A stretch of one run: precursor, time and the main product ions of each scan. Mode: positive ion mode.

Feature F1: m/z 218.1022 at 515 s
200.0913(540)
172.0963(771)
144.1013(307)
126.0916(188)
108.0443(51)
85.0287(645)
84.0810(999)
57.0337(49)
55.0543(94)

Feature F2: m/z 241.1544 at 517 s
241.1536(999)
196.0968(51)
168.1012(14)
144.1031(13)
128.1073(30)
98.0962(16)
84.0806(142)
70.0652(61)
58.0654(318)

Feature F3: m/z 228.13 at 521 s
115.0696(822)
115.0625(153)
114.0658(999)
86.0711(48)

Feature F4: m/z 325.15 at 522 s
301.8318(391)
278.8128(893)
260.8054(42)
212.8972(103)
212.0957(638)
210.9000(48)
189.8797(999)
187.8829(542)
171.8699(45)
123.0110(74)
90.0913(49)
72.0804(56)
64.9275(175)
62.9295(328)
58.0656(56)

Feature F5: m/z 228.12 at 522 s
115.0696(798)
115.0625(146)
114.0658(999)

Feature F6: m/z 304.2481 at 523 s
199.1686(151)
111.1166(999)
69.0701(696)
55.0545(116)
53.0025(43)

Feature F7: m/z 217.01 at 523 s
193.9985(999)
130.0644(68)
123.9823(66)
122.9618(130)
112.0757(47)
72.0806(48)
70.0652(52)
62.9291(430)

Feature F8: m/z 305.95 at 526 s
305.9475(136)
282.9294(999)
217.0135(91)
210.9001(45)
193.9984(887)
187.8833(412)
123.9820(68)
122.9620(154)
112.0511(64)
111.1165(48)
62.9291(559)

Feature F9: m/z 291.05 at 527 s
219.0142(113)
195.9974(999)
177.9868(49)
168.0020(41)
125.9806(96)
124.9594(162)
112.0502(66)
64.9276(470)

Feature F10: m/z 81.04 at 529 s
54.0343(999)
53.9978(351)

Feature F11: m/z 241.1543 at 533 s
241.1534(999)
196.0966(61)
144.1013(16)
128.1071(28)
98.0961(26)
84.0811(162)
70.0651(59)
58.0653(356)

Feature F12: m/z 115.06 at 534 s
115.0625(999)
87.0750(655)
87.0688(126)
86.0710(136)
82.0089(66)
73.0478(87)
50.0057(56)

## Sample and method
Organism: Homo sapiens
Instrument: Q Exactive
Run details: method: pHILIC, Q Exactive, positive mode MS/MS; clinical group: resistant hypertension patients; material: urine; extract: chloroform/methanol/water (1:3:1); smoking: ExSmoker
Data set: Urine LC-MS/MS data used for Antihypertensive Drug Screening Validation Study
